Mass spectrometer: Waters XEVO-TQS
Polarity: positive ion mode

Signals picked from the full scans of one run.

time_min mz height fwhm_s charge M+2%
8.14 811.392 1.3e8 73 - -
8.14 783.864 1.3e8 65 - -
8.14 783.928 1.3e8 102 - -
8.14 812.864 1.3e8 71 - -
8.14 811.456 1.3e8 67 - -
8.14 768.179 1.3e8 69 - -
8.14 811.584 1.2e8 67 - -
8.14 811.648 1.1e8 67 - -
8.14 811.776 1.0e8 57 - -
8.14 813.568 1.0e8 61 - -
8.14 733.865 1.0e8 45 - -
8.14 834.438 1.0e8 53 - -
8.14 813.632 9.6e7 53 - -
8.14 834.374 9.4e7 47 - -
8.14 834.566 9.1e7 43 - -
8.14 834.182 9.1e7 43 - -
8.14 834.246 9.0e7 47 - -
8.14 834.310 8.9e7 47 - -
8.14 834.630 8.7e7 43 - -
8.14 814.144 8.3e7 20 - -
8.14 834.118 8.1e7 43 - -
8.14 813.760 8.0e7 47 - -
8.14 813.888 8.0e7 39 - -
8.14 813.952 7.9e7 45 - -
8.14 832.390 7.9e7 35 - -
8.14 814.080 7.9e7 20 - -
8.14 813.824 7.9e7 53 - -
8.14 832.326 7.8e7 35 - -
8.14 814.016 7.8e7 53 - -
8.14 769.524 7.8e7 49 - -
8.14 814.208 7.8e7 22 - -
8.14 627.401 7.7e7 14 - -
8.14 814.337 7.7e7 14 - -
8.14 814.401 7.6e7 12 - -
8.14 814.272 7.5e7 14 - -
8.14 627.337 7.5e7 16 - -
8.14 627.529 7.4e7 18 - -
8.14 763.506 7.4e7 33 - -
8.14 805.886 7.4e7 31 - -
8.14 832.198 7.3e7 22 - -
8.14 627.273 7.2e7 12 - -
8.14 832.262 7.2e7 35 - -
8.14 832.582 7.1e7 33 - -
8.14 832.134 7.0e7 18 - -
8.14 814.464 7.0e7 14 - -
8.14 627.913 6.8e7 18 - -
8.14 627.593 6.8e7 12 - -
8.14 804.350 6.7e7 35 - -
8.14 804.478 6.7e7 18 - -
8.14 804.222 6.5e7 14 - -
8.14 627.977 6.2e7 24 - -
8.17 812.992 1.3e8 61 - -
8.17 812.928 1.3e8 65 - -
8.17 768.692 1.3e8 69 - -
8.17 813.056 1.3e8 65 - -
8.17 781.879 1.3e8 86 - -
8.17 809.919 1.3e8 77 - -
8.17 813.184 1.3e8 63 - -
8.17 813.376 1.3e8 63 - -
8.17 811.904 1.2e8 65 - -
8.17 768.051 1.2e8 71 - -
8.17 768.756 1.2e8 65 - -
8.17 813.440 1.2e8 63 - -
8.17 813.312 1.2e8 63 - -
8.17 769.140 1.2e8 65 - -
8.17 768.884 1.2e8 59 - -
8.17 768.948 1.2e8 59 - -
8.17 768.820 1.1e8 61 - -
8.17 769.012 1.1e8 75 - -
8.17 813.504 1.1e8 63 - -
8.17 769.076 1.1e8 67 - -
8.17 769.204 1.1e8 65 - -
8.17 767.987 1.1e8 73 - -
8.17 769.332 1.0e8 57 - -
8.17 834.502 9.7e7 47 - -
8.17 769.396 9.5e7 55 - -
8.17 836.359 9.4e7 37 - -
8.17 836.231 9.3e7 37 - -
8.17 767.923 9.1e7 55 - -
8.17 769.460 9.1e7 51 - -
8.17 836.615 9.0e7 27 - -
8.17 836.551 9.0e7 37 - -
8.17 836.423 8.9e7 37 - -
8.17 836.295 8.8e7 37 - -
8.17 836.487 8.8e7 37 - -
8.17 836.167 8.6e7 35 - -
8.17 784.888 8.4e7 35 - -
8.17 769.588 8.2e7 37 - -
8.17 784.952 8.1e7 33 - -
8.17 832.454 7.9e7 35 - -
8.17 836.103 7.9e7 18 - -
8.17 834.054 7.7e7 27 - -
8.17 804.414 7.6e7 27 - -
8.17 785.016 7.5e7 33 - -
8.17 627.465 7.5e7 14 - -
8.17 804.286 7.5e7 16 - -
8.17 769.652 7.3e7 33 - -
8.17 834.694 7.1e7 18 - -
8.17 834.758 7.0e7 18 - -
8.17 832.710 6.6e7 16 - -
8.17 628.041 6.3e7 24 - -
8.24 830.405 6.9e7 16 - -
8.24 830.469 6.1e7 16 - -
8.41 757.808 9.5e7 67 - -
8.41 800.445 8.4e7 18 - -
8.41 838.471 7.6e7 43 - -
8.45 791.226 1.3e8 16 - -
8.45 790.842 1.3e8 18 - -
8.45 790.970 1.3e8 16 - -
8.45 790.906 1.3e8 18 - -
8.45 791.098 1.3e8 14 - -
8.45 791.034 1.3e8 14 - -
8.45 791.354 1.3e8 14 - -
8.45 791.418 1.3e8 14 - -
8.45 789.882 1.3e8 27 - -
8.45 791.482 1.2e8 14 - -
8.45 791.546 1.1e8 12 - -
8.45 789.818 1.1e8 29 - -
8.45 791.610 9.8e7 12 - -
8.45 791.674 8.7e7 10 - -
8.45 838.343 8.7e7 22 - -
8.45 792.186 8.6e7 22 - -
8.45 792.250 8.6e7 22 - -
8.45 792.058 8.5e7 12 - -
8.45 792.442 8.5e7 16 - -
8.45 792.314 8.5e7 18 - -
8.45 791.930 8.4e7 8 - -
8.45 792.122 8.4e7 22 - -
8.45 800.509 8.1e7 16 - -
8.45 791.994 8.0e7 10 - -
8.45 800.573 8.0e7 14 - -
8.45 838.535 7.8e7 43 - -
8.45 838.215 7.7e7 20 - -
8.45 800.381 7.6e7 18 - -
8.45 800.317 7.6e7 22 - -
8.45 838.407 7.5e7 43 - -
8.45 800.701 7.0e7 10 - -
8.45 800.189 6.9e7 14 - -
8.45 838.599 6.8e7 20 - -
8.48 785.784 1.2e8 75 - -
8.48 789.754 9.4e7 49 - -
8.48 792.378 8.4e7 18 - -
8.48 838.279 7.8e7 41 - -
8.48 792.570 7.6e7 16 - -
8.48 800.252 7.2e7 16 - -
8.48 800.125 6.8e7 12 - -
8.48 746.029 6.6e7 14 - -
8.48 746.221 6.6e7 10 - -
8.48 792.634 6.6e7 12 - -
8.48 785.720 6.1e7 12 - -
8.51 809.279 1.3e8 73 - -
8.51 809.023 1.3e8 73 - -
8.51 809.407 1.3e8 73 - -
8.51 809.535 1.3e8 43 - -
8.51 809.471 1.3e8 43 - -
8.51 809.599 1.2e8 41 - -
8.51 809.855 1.1e8 61 - -
8.51 809.663 1.1e8 41 - -
8.51 809.727 1.0e8 39 - -
8.51 809.791 9.2e7 35 - -
8.51 792.506 7.7e7 12 - -
8.51 746.157 6.6e7 10 - -
8.51 146.809 6.4e7 8 - -
8.51 746.413 6.3e7 8 - -
8.51 146.873 5.9e7 12 - -
8.55 809.343 1.3e8 43 - -
8.55 744.749 1.3e8 33 - -
8.55 789.497 1.3e8 77 - -
8.55 744.941 1.3e8 31 - -
8.55 744.813 1.3e8 31 - -
8.55 744.877 1.3e8 33 - -
8.55 745.069 1.3e8 31 - -
8.55 745.133 1.3e8 31 - -
8.55 745.005 1.3e8 31 - -
8.55 743.980 1.2e8 29 - -
8.55 789.561 1.2e8 63 - -
8.55 745.197 1.2e8 35 - -
8.55 745.261 1.2e8 29 - -
8.55 745.325 1.1e8 22 - -
8.55 789.690 1.0e8 67 - -
8.55 745.389 1.0e8 29 - -
8.55 745.453 1.0e8 22 - -
8.55 745.517 8.9e7 18 - -
8.55 745.581 8.6e7 18 - -
8.55 814.208 7.7e7 16 - -
8.55 807.807 7.7e7 59 - -
8.55 745.645 7.3e7 16 - -
8.55 814.401 7.1e7 14 - -
8.55 145.336 7.0e7 16 - -
8.55 814.144 6.9e7 16 - -
8.55 746.349 6.7e7 12 - -
8.55 746.093 6.6e7 10 - -
8.55 814.464 6.5e7 14 - -
8.55 746.285 6.5e7 10 - -
8.55 745.773 6.5e7 8 - -
8.55 745.837 6.2e7 10 - -
8.55 147.065 6.0e7 14 - -
8.58 744.044 1.3e8 33 - -
8.58 789.625 1.1e8 77 - -
8.58 743.916 1.0e8 20 - -
8.58 745.709 7.2e7 16 - -
8.58 814.337 6.9e7 16 - -
8.58 814.529 6.5e7 12 - -
8.58 146.937 6.4e7 10 - -
8.62 599.552 1.1e8 8 - -
8.62 599.488 1.1e8 10 - -
8.62 599.040 9.5e7 8 - -
8.62 599.680 9.4e7 8 - -
8.62 599.104 9.0e7 8 - -
8.62 814.272 7.3e7 16 - -
8.65 780.407 1.3e8 51 - -
8.65 780.215 1.2e8 49 - -
8.65 780.599 1.2e8 49 - -
8.65 780.663 1.1e8 45 - -
8.65 780.727 1.0e8 27 - -
8.65 780.023 1.0e8 37 - -
8.65 781.047 9.3e7 12 - -
8.65 781.111 9.1e7 22 - -
8.65 780.983 8.7e7 22 - -
8.65 781.239 8.7e7 12 - -
8.65 781.303 8.6e7 12 - -
8.65 781.367 8.3e7 12 - -
8.65 781.431 8.2e7 12 - -
8.68 780.343 1.3e8 51 - -
8.68 780.471 1.3e8 49 - -
8.68 780.535 1.2e8 55 - -
8.68 780.279 1.2e8 51 - -
8.68 764.082 1.2e8 24 - -
8.68 780.151 1.1e8 51 - -
8.68 780.087 1.0e8 65 - -
8.68 780.791 1.0e8 27 - -
8.68 780.855 8.9e7 22 - -
8.68 781.175 8.7e7 12 - -
8.68 780.919 8.5e7 27 - -
8.72 764.338 1.3e8 24 - -
8.72 764.402 1.3e8 22 - -
8.72 764.466 1.3e8 24 - -
8.72 764.274 1.3e8 24 - -
8.72 764.530 1.3e8 24 - -
8.72 764.210 1.2e8 24 - -
8.72 764.594 1.2e8 20 - -
8.72 764.018 1.2e8 45 - -
8.72 764.146 1.2e8 24 - -
8.72 764.658 1.1e8 22 - -
8.72 764.722 1.0e8 18 - -
8.72 765.042 9.8e7 12 - -
8.72 764.786 9.6e7 18 - -
8.72 763.954 9.5e7 16 - -
8.72 765.106 9.4e7 14 - -
8.72 765.235 9.2e7 8 - -
8.72 764.914 9.2e7 16 - -
8.72 764.978 9.0e7 16 - -
8.72 764.850 9.0e7 18 - -
8.72 765.170 8.5e7 16 - -
8.72 765.299 8.2e7 8 - -
8.79 575.672 1.3e8 16 - -
8.79 575.736 1.3e8 16 - -
8.79 575.032 1.3e8 22 - -
8.79 574.968 1.3e8 16 - -
8.79 575.800 1.3e8 20 - -
8.79 575.864 1.2e8 18 - -
8.79 575.928 1.2e8 18 - -
8.79 576.056 1.1e8 14 - -
8.89 623.304 8.5e7 8 - -
8.89 623.368 8.3e7 10 - -
8.89 623.240 8.2e7 8 - -
8.89 623.560 7.7e7 8 - -
8.89 623.624 7.4e7 8 - -
8.89 623.176 7.3e7 8 - -
8.89 838.343 6.7e7 12 - -
8.92 279.169 6.7e7 14 - -
8.96 279.041 7.1e7 14 - -
8.96 279.105 6.8e7 16 - -
8.96 278.977 6.6e7 14 - -
8.96 805.758 5.7e7 14 - -
9.02 832.326 8.0e7 20 - -
9.02 804.158 7.0e7 29 - -
9.02 833.350 6.1e7 14 - -
9.02 599.488 5.9e7 10 - -
9.02 804.734 5.5e7 12 - -
9.06 832.518 9.0e7 20 - -
9.06 832.582 8.1e7 18 - -
9.06 832.710 7.2e7 14 - -
9.06 804.286 7.2e7 31 - -
9.06 832.774 6.4e7 14 - -
9.06 599.296 6.4e7 8 - -
9.06 599.360 6.1e7 12 - -
9.06 833.222 5.9e7 16 - -
9.06 599.232 5.9e7 12 - -
9.06 833.094 5.8e7 10 - -
9.06 832.902 5.7e7 8 - -
9.06 599.168 5.5e7 10 - -
9.09 577.337 8.4e7 20 - -
9.09 577.529 8.1e7 20 - -
9.09 577.593 8.0e7 18 - -
9.09 577.081 7.8e7 20 - -
9.09 577.657 7.6e7 10 - -
9.09 577.145 7.6e7 20 - -
9.09 577.209 7.4e7 18 - -
9.09 804.350 7.3e7 20 - -
9.09 577.721 6.7e7 10 - -
9.09 804.670 6.2e7 18 - -
9.13 804.030 6.5e7 18 - -
9.16 577.401 8.5e7 20 - -
9.16 577.273 7.7e7 20 - -
9.19 805.822 1.1e8 24 - -
9.19 832.390 9.0e7 20 - -
9.19 832.454 8.8e7 20 - -
9.19 577.465 8.4e7 20 - -
9.23 834.694 1.3e8 20 - -
9.23 784.120 1.3e8 102 - -
9.23 784.696 1.3e8 75 - -
9.23 783.992 1.3e8 102 - -
9.23 834.758 1.3e8 18 - -
9.23 834.054 1.3e8 18 - -
9.23 784.760 1.3e8 69 - -
9.23 835.142 1.3e8 14 - -
9.23 834.822 1.3e8 12 - -
9.23 835.334 1.3e8 14 - -
9.23 835.206 1.3e8 16 - -
9.23 835.078 1.2e8 14 - -
9.23 784.824 1.2e8 71 - -
9.23 834.950 1.2e8 14 - -
9.23 835.270 1.2e8 12 - -
9.23 834.886 1.2e8 18 - -
9.23 756.336 1.2e8 20 - -
9.23 833.990 1.2e8 16 - -
9.23 756.400 1.2e8 20 - -
9.23 756.464 1.2e8 20 - -
9.23 835.014 1.2e8 12 - -
9.23 835.398 1.2e8 12 - -
9.23 785.016 1.2e8 22 - -
9.23 756.272 1.1e8 20 - -
9.23 784.952 1.1e8 24 - -
9.23 785.080 1.1e8 22 - -
9.23 835.462 1.1e8 10 - -
9.23 774.517 1.1e8 18 - -
9.23 784.888 1.1e8 27 - -
9.23 774.453 1.1e8 20 - -
9.23 835.526 1.1e8 12 - -
9.23 785.208 1.1e8 22 - -
9.23 774.389 1.1e8 18 - -
9.23 785.144 1.1e8 22 - -
9.23 774.325 1.1e8 20 - -
9.23 774.261 1.0e8 20 - -
9.23 774.581 1.0e8 18 - -
9.23 756.208 1.0e8 20 - -
9.23 774.197 1.0e8 18 - -
9.23 774.069 9.9e7 18 - -
9.23 783.864 9.8e7 24 - -
9.23 774.645 9.6e7 16 - -
9.23 774.133 9.6e7 18 - -
9.23 813.184 9.4e7 31 - -
9.23 785.336 9.2e7 22 - -
9.23 812.928 8.9e7 18 - -
9.23 783.800 8.7e7 22 - -
9.23 813.120 8.7e7 20 - -
9.23 813.056 8.5e7 18 - -
9.23 812.992 8.4e7 31 - -
9.23 774.005 8.1e7 12 - -
9.23 804.222 7.6e7 31 - -
9.23 804.478 7.4e7 29 - -
9.23 804.414 7.4e7 29 - -
9.26 762.674 1.1e8 20 - -
9.26 762.738 1.0e8 14 - -
9.26 764.722 1.0e8 16 - -
9.26 813.248 8.4e7 18 - -
9.26 811.968 8.4e7 31 - -
9.26 813.312 8.2e7 12 - -
9.26 813.376 8.2e7 12 - -
9.26 813.440 8.1e7 12 - -
9.26 772.021 7.5e7 12 - -
9.30 599.232 1.3e8 8 - -
9.30 599.616 1.3e8 8 - -
9.30 603.137 1.3e8 16 - -
9.30 599.296 1.3e8 8 - -
9.30 625.352 1.3e8 8 - -
9.30 599.168 1.3e8 8 - -
9.30 625.288 1.3e8 8 - -
9.30 625.416 1.3e8 8 - -
9.30 625.224 1.3e8 8 - -
9.30 599.104 1.3e8 8 - -
9.30 744.813 1.2e8 8 - -
9.30 745.069 1.2e8 8 - -
9.30 768.307 1.2e8 12 - -
9.30 625.544 1.2e8 8 - -
9.30 768.371 1.2e8 14 - -
9.30 599.680 1.2e8 8 - -
9.30 768.435 1.2e8 12 - -
9.30 744.877 1.2e8 8 - -
9.30 625.480 1.2e8 8 - -
9.30 768.500 1.2e8 14 - -
9.30 745.133 1.2e8 8 - -
9.30 768.243 1.2e8 16 - -
9.30 768.627 1.2e8 6 - -
9.30 744.941 1.2e8 8 - -
9.30 743.980 1.1e8 6 - -
9.30 745.005 1.1e8 12 - -
9.30 599.040 1.1e8 8 - -
9.30 599.744 1.1e8 8 - -
